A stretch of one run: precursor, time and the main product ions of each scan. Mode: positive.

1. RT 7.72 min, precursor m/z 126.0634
```text
108.0571 [12]
124.0887 [9]
126.0656 [100]
```

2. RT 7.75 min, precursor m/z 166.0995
```text
82.0253 [3]
83.0551 [2]
102.9699 [2]
120.0533 [2]
120.0782 [2]
123.0922 [3]
124.0866 [85]
125.0754 [6]
125.9929 [4]
148.0902 [5]
150.0647 [2]
166.0968 [100]
```

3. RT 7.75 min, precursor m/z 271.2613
```text
83.0288 [56]
85.0664 [40]
85.1027 [100]
87.0482 [62]
87.0806 [62]
95.0877 [56]
125.0962 [56]
131.0864 [63]
135.0099 [71]
160.1262 [48]
200.0972 [44]
229.1517 [44]
230.1405 [88]
231.1205 [48]
```

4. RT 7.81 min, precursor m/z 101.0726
```text
83.0848 [10]
84.0422 [5]
89.0034 [6]
101.0697 [100]
```

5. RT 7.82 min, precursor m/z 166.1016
```text
83.0576 [3]
84.0432 [3]
107.0589 [2]
109.0770 [3]
120.0791 [3]
121.0700 [3]
123.0787 [3]
123.0930 [3]
124.0870 [77]
125.0942 [5]
126.0812 [2]
148.0826 [7]
150.0704 [2]
166.0981 [100]
```

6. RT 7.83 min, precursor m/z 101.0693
```text
83.0842 [18]
101.0699 [100]
```

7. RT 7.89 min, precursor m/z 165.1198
```text
81.0416 [5]
83.0578 [4]
90.9770 [8]
98.0597 [5]
107.0545 [8]
120.0824 [11]
122.0610 [5]
124.0871 [100]
126.0730 [7]
148.0859 [34]
149.0683 [14]
```

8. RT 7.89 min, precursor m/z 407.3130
```text
119.0601 [4]
127.0719 [5]
154.0021 [4]
166.1661 [5]
212.0918 [4]
221.1136 [5]
223.1134 [5]
235.9812 [4]
259.0573 [4]
360.3203 [5]
389.0267 [4]
405.1682 [4]
405.3336 [5]
407.3150 [100]
```

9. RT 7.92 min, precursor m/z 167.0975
```text
83.0614 [9]
123.0906 [10]
124.0863 [100]
125.0653 [4]
125.0883 [17]
125.9429 [5]
148.0833 [4]
```

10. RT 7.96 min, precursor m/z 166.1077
```text
85.0392 [4]
107.0581 [3]
111.8414 [6]
123.0904 [12]
123.8655 [5]
124.0869 [100]
125.0552 [7]
125.0877 [11]
126.0926 [5]
146.8817 [4]
147.0445 [4]
148.0848 [10]
149.0909 [10]
```

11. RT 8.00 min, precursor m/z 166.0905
```text
81.0422 [4]
84.0413 [9]
85.0419 [6]
107.0596 [4]
120.0649 [3]
122.0358 [4]
122.0711 [5]
124.0863 [100]
125.0859 [17]
148.0874 [10]
```

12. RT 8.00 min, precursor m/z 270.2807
```text
99.1049 [3]
102.0935 [3]
120.0777 [4]
137.1323 [3]
148.0856 [11]
149.0982 [5]
169.0279 [3]
189.0928 [3]
230.1396 [11]
233.0749 [4]
242.0409 [4]
270.2788 [100]
```

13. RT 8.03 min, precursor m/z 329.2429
```text
85.1030 [7]
101.0688 [10]
123.0416 [9]
147.0473 [8]
147.0758 [7]
148.9232 [8]
183.0711 [9]
201.1833 [7]
207.1221 [10]
223.1433 [7]
231.1297 [7]
247.2442 [7]
286.2821 [11]
329.2428 [100]
```

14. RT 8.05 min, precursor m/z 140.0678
```text
96.0773 [6]
132.8898 [12]
140.0696 [100]
```

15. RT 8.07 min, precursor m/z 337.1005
```text
169.9872 [3]
173.0804 [1]
227.0650 [2]
230.1175 [2]
239.0217 [2]
250.0320 [2]
256.2638 [2]
279.1600 [3]
281.0982 [1]
298.3036 [2]
302.1497 [1]
335.1819 [3]
335.2086 [4]
337.1028 [100]
```

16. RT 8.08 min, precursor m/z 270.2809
```text
135.0042 [4]
148.0825 [4]
152.0094 [5]
162.1463 [5]
184.0777 [4]
197.0679 [4]
211.0307 [5]
230.1355 [15]
231.1099 [3]
268.1314 [3]
270.2786 [100]
```

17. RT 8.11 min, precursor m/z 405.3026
```text
85.1017 [16]
95.0862 [9]
101.0696 [9]
145.0274 [7]
163.0375 [79]
168.0452 [7]
181.0480 [100]
182.0524 [10]
197.0730 [9]
225.0481 [8]
281.0282 [10]
353.2220 [8]
388.9905 [9]
403.2479 [7]
```

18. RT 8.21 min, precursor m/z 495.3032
```text
87.0446 [8]
124.0857 [8]
179.1069 [7]
184.0687 [8]
197.1127 [8]
212.0459 [8]
294.8747 [10]
308.1063 [9]
312.8782 [10]
362.2091 [10]
492.4509 [8]
493.2600 [8]
493.4721 [7]
495.2969 [100]
```

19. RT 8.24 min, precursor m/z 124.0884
```text
83.0607 [1]
107.0610 [1]
124.0868 [100]
```

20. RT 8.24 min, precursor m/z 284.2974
```text
76.0407 [5]
95.0854 [5]
133.0862 [5]
159.0984 [7]
161.0653 [7]
195.1117 [11]
205.1846 [9]
216.9234 [11]
231.1382 [8]
242.1523 [7]
265.2564 [8]
280.9099 [5]
284.2950 [100]
```

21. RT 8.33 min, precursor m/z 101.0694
```text
83.0839 [12]
88.0183 [7]
98.0106 [6]
101.0718 [100]
```

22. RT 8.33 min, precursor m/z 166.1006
```text
84.0473 [4]
85.0421 [2]
107.0455 [2]
120.0825 [3]
121.0797 [3]
124.0867 [62]
125.0888 [10]
126.0511 [2]
126.8742 [2]
148.0891 [5]
149.0711 [6]
166.0981 [100]
```

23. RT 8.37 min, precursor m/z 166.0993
```text
83.0617 [4]
84.0459 [2]
85.0391 [2]
108.0780 [2]
112.0480 [2]
123.0949 [2]
124.0865 [76]
125.0855 [5]
126.0820 [2]
138.0542 [2]
148.0849 [4]
149.0670 [2]
150.0791 [2]
166.0978 [100]
```

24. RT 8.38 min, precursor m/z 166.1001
```text
80.9489 [2]
83.0617 [3]
84.0428 [4]
107.0640 [3]
124.0874 [56]
125.0723 [8]
125.0877 [8]
125.9800 [1]
139.0877 [2]
141.0643 [1]
148.0863 [2]
150.0181 [1]
150.0726 [3]
166.0980 [100]
```

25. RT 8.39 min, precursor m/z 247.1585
```text
107.0558 [6]
107.9682 [5]
124.0514 [5]
124.0871 [100]
125.0897 [15]
148.0906 [8]
161.0703 [7]
164.0868 [5]
187.9404 [6]
189.1112 [6]
205.1251 [7]
206.1442 [10]
207.1467 [9]
229.1112 [6]
```

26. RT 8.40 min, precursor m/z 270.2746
```text
124.0856 [67]
149.0593 [46]
163.1118 [38]
169.0391 [54]
170.1159 [40]
194.0132 [63]
211.0956 [40]
230.1407 [100]
247.2166 [69]
267.2580 [77]
```

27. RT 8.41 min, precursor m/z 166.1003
```text
81.0432 [1]
83.0607 [1]
84.0446 [5]
85.0396 [4]
109.0704 [2]
122.0957 [2]
124.0872 [73]
125.0779 [7]
126.1066 [2]
147.0864 [2]
148.0887 [3]
149.0748 [2]
151.0095 [3]
166.0987 [100]
```

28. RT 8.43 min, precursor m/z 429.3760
```text
147.1186 [6]
177.0838 [8]
226.9541 [21]
233.0191 [7]
239.1294 [7]
292.0608 [7]
293.2070 [9]
369.0707 [8]
426.3651 [11]
427.2322 [10]
427.3038 [36]
427.3527 [9]
427.3956 [10]
429.3785 [100]
```

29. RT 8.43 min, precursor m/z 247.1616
```text
107.0720 [5]
107.9674 [10]
124.0629 [6]
124.0873 [100]
125.0997 [7]
163.9752 [8]
165.1177 [9]
170.0941 [7]
189.1145 [7]
189.1650 [6]
190.1013 [12]
200.0394 [7]
206.1348 [10]
247.1623 [22]
```

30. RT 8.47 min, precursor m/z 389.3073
```text
91.0559 [3]
109.0963 [3]
113.1330 [3]
135.9785 [4]
147.0454 [91]
148.0469 [6]
152.0013 [3]
165.0556 [100]
166.0572 [8]
167.0592 [4]
184.8889 [8]
333.1254 [3]
341.2013 [4]
387.1996 [24]
```

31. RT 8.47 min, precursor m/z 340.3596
```text
121.9851 [5]
123.1170 [3]
141.0591 [4]
199.0300 [3]
270.3261 [4]
296.1235 [3]
320.0741 [2]
337.1131 [3]
338.1131 [13]
338.3518 [4]
340.3598 [100]
```

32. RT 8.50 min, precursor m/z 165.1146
```text
83.0602 [10]
107.0614 [9]
109.0769 [3]
120.0845 [4]
123.0896 [7]
124.0877 [100]
125.0803 [5]
147.0852 [3]
148.0453 [6]
148.0849 [23]
165.1142 [62]
```

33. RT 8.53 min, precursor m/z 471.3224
```text
184.8843 [14]
190.8983 [7]
286.2438 [7]
289.1656 [8]
337.1219 [7]
350.8216 [7]
352.8604 [13]
354.8029 [10]
386.9401 [8]
411.1730 [9]
428.3187 [9]
469.3534 [19]
469.4336 [9]
471.3249 [100]
```

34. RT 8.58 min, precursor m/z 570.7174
```text
96.0765 [17]
186.1250 [15]
215.1604 [24]
247.8181 [20]
285.2442 [15]
288.2777 [16]
327.1809 [16]
329.1660 [18]
411.2235 [18]
426.7491 [19]
550.6057 [23]
556.0031 [17]
567.5812 [18]
570.7229 [100]
```

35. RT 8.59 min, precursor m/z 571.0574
```text
80.9415 [7]
147.0002 [10]
184.8973 [7]
215.1393 [10]
263.9572 [10]
279.2077 [10]
282.6902 [9]
311.1473 [7]
371.2341 [9]
401.1191 [8]
467.3040 [8]
568.5677 [9]
569.4455 [11]
571.0543 [100]
```

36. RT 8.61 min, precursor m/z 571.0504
```text
80.9486 [6]
81.0292 [15]
99.0806 [6]
117.0892 [8]
176.1411 [6]
184.8890 [6]
186.1205 [9]
195.9718 [7]
215.1446 [10]
233.1772 [6]
244.0085 [6]
325.9061 [6]
487.3280 [8]
571.0578 [100]
```

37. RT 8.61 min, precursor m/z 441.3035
```text
87.0447 [36]
107.9665 [20]
152.0795 [25]
176.0007 [21]
184.8887 [42]
193.0915 [20]
195.0669 [27]
203.1268 [20]
225.1392 [25]
234.0097 [19]
237.0488 [28]
257.1337 [26]
371.1613 [39]
439.2291 [100]
```

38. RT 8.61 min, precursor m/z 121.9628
```text
95.0599 [55]
121.9646 [100]
```

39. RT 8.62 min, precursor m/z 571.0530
```text
81.0304 [10]
186.1251 [4]
191.0166 [3]
266.2457 [2]
273.1945 [4]
306.2109 [3]
314.1943 [4]
380.2518 [4]
504.4094 [2]
533.7653 [3]
540.1980 [3]
567.6102 [3]
569.2925 [3]
571.0516 [100]
```

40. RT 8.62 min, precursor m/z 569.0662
```text
81.0310 [69]
87.0449 [35]
103.0399 [38]
107.0737 [26]
117.0887 [100]
160.1177 [29]
205.1543 [27]
226.9522 [29]
273.1919 [35]
299.9798 [26]
310.3142 [37]
331.9687 [32]
566.6460 [30]
567.2902 [38]
```

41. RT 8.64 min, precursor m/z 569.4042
```text
81.0298 [100]
117.0941 [54]
158.9689 [39]
186.1226 [78]
226.9517 [69]
233.1795 [59]
244.1646 [59]
247.8284 [54]
273.1905 [54]
300.3044 [57]
302.2125 [62]
430.8506 [37]
447.3001 [38]
545.3711 [88]
```

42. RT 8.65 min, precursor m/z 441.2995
```text
87.0389 [7]
123.1246 [6]
147.0167 [5]
150.0313 [5]
163.9545 [4]
205.0427 [5]
226.9467 [5]
302.9133 [5]
315.1546 [5]
324.8147 [5]
340.8493 [5]
421.7955 [4]
439.2332 [7]
441.2974 [100]
```

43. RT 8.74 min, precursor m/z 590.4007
```text
117.0944 [14]
184.8833 [12]
186.1259 [11]
236.2341 [15]
252.8719 [11]
264.2693 [29]
558.5657 [19]
576.5621 [21]
577.5820 [11]
587.5464 [100]
588.2953 [16]
588.3914 [23]
588.5568 [18]
590.3957 [59]
```

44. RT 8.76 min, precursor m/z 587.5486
```text
99.0796 [11]
117.0899 [14]
168.0372 [8]
215.1432 [14]
233.1827 [9]
254.9258 [9]
299.1401 [15]
302.2057 [13]
343.1682 [11]
344.1754 [9]
494.9076 [12]
585.4883 [38]
586.0348 [15]
587.5435 [100]
```

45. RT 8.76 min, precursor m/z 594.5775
```text
158.9702 [12]
236.2395 [59]
252.2701 [40]
254.2506 [28]
264.2704 [100]
265.2689 [22]
282.2790 [28]
310.3043 [16]
468.2522 [12]
558.5767 [23]
576.5692 [82]
577.5740 [52]
591.0674 [20]
591.3985 [25]
```

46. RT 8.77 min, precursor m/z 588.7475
```text
81.0298 [83]
117.0909 [75]
157.1007 [57]
175.1342 [55]
184.8907 [59]
186.1243 [100]
215.1445 [49]
233.1771 [49]
301.1645 [47]
302.2073 [53]
343.1647 [48]
476.0022 [45]
585.3483 [48]
586.0542 [90]
```

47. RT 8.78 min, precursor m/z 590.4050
```text
81.0289 [6]
117.0911 [16]
186.1254 [6]
215.1447 [4]
236.2343 [5]
244.1654 [7]
247.8290 [7]
264.2665 [24]
302.2057 [5]
576.5706 [20]
587.5504 [59]
588.3846 [6]
588.5507 [28]
590.4011 [100]
```

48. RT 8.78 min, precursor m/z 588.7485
```text
81.0315 [95]
117.0936 [95]
175.1310 [100]
184.8898 [49]
186.1223 [86]
267.1765 [54]
299.1331 [96]
305.8709 [48]
327.3604 [45]
343.1644 [47]
344.1663 [55]
553.3567 [56]
575.4252 [54]
585.4754 [47]
```

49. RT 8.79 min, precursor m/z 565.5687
```text
122.1081 [9]
184.8893 [20]
226.9546 [10]
281.2964 [20]
282.2810 [100]
283.2821 [26]
299.3011 [11]
309.3268 [15]
310.3096 [93]
311.3168 [31]
327.3368 [9]
562.4556 [9]
563.3760 [26]
565.5695 [68]
```

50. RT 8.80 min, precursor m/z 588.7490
```text
81.0281 [51]
117.0882 [100]
168.0356 [31]
175.1332 [81]
216.1498 [28]
233.1747 [79]
245.0463 [36]
273.1854 [39]
299.1349 [50]
343.1557 [33]
352.7979 [34]
438.2856 [34]
545.3630 [34]
585.4698 [50]
```

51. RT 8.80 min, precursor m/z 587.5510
```text
81.0302 [8]
117.0910 [12]
175.1303 [5]
186.1256 [8]
215.1448 [7]
226.9469 [6]
233.1715 [7]
244.1686 [6]
273.1873 [6]
299.1432 [8]
525.3520 [4]
585.4774 [5]
586.0439 [5]
587.5500 [100]
```

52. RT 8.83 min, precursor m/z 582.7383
```text
81.0311 [100]
87.0442 [48]
175.1313 [36]
176.1382 [32]
186.1222 [30]
273.1897 [38]
284.3001 [31]
284.8163 [30]
298.3168 [34]
299.1363 [59]
383.8444 [31]
558.0139 [36]
579.9227 [43]
580.5012 [42]
```

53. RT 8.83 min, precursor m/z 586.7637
```text
81.0308 [58]
87.0429 [27]
117.0874 [59]
175.1336 [78]
186.1248 [100]
197.1201 [26]
213.1018 [26]
215.1444 [65]
244.1701 [50]
247.8304 [30]
248.1675 [36]
291.2142 [39]
299.1411 [34]
583.3759 [54]
```

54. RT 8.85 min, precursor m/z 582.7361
```text
80.9464 [41]
115.0700 [67]
117.0903 [69]
133.0719 [64]
186.1305 [100]
215.1456 [46]
246.9914 [44]
273.1833 [68]
284.2953 [74]
306.2929 [41]
399.7389 [53]
447.7241 [46]
564.5762 [54]
579.2877 [46]
```

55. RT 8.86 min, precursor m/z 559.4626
```text
87.0420 [19]
105.0066 [14]
148.9306 [16]
157.1232 [15]
202.9267 [13]
226.9516 [18]
235.1351 [13]
253.1385 [20]
282.2758 [27]
310.3080 [30]
420.9004 [14]
556.4742 [54]
557.4830 [27]
559.4703 [100]
```

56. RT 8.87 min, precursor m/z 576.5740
```text
83.0841 [14]
87.0420 [25]
101.0723 [16]
117.0603 [14]
117.0897 [31]
184.8911 [18]
225.2394 [17]
227.7453 [14]
236.2352 [18]
264.2693 [52]
265.2654 [17]
506.4709 [17]
573.3771 [14]
576.5699 [100]
```

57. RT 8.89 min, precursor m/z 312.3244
```text
84.0834 [6]
157.0750 [6]
158.9707 [7]
167.1777 [5]
171.1165 [6]
226.0658 [8]
235.0751 [6]
235.1323 [6]
270.2881 [11]
283.0535 [7]
305.9779 [11]
310.1314 [7]
310.1840 [8]
312.3230 [100]
```

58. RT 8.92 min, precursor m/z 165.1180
```text
83.0525 [3]
110.0670 [3]
120.0767 [4]
123.0904 [4]
124.0866 [100]
125.0832 [2]
147.0885 [2]
148.0833 [6]
149.0710 [2]
```

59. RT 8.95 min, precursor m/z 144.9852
```text
85.0386 [3]
87.0203 [3]
103.9441 [3]
103.9610 [3]
121.9405 [3]
121.9655 [100]
122.9691 [8]
123.9649 [12]
131.9616 [10]
144.9814 [20]
```

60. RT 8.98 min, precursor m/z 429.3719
```text
90.9786 [15]
126.0242 [9]
158.9691 [10]
165.0908 [27]
184.8839 [9]
205.1288 [9]
219.0656 [11]
226.9493 [66]
244.8429 [12]
258.8851 [11]
409.7578 [10]
427.3027 [100]
427.3576 [18]
429.3690 [87]
```

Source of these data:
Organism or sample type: Homo sapiens
Acquired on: impact
Study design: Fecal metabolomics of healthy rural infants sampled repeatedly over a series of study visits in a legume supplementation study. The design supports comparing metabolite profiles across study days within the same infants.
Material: feces
Time: day 18
Extract: ethanol-water (9:1)
Method: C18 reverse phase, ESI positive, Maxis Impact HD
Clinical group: healthy
Data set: Malawi Legume Study
Keywords: Stool, metabolomics
Repository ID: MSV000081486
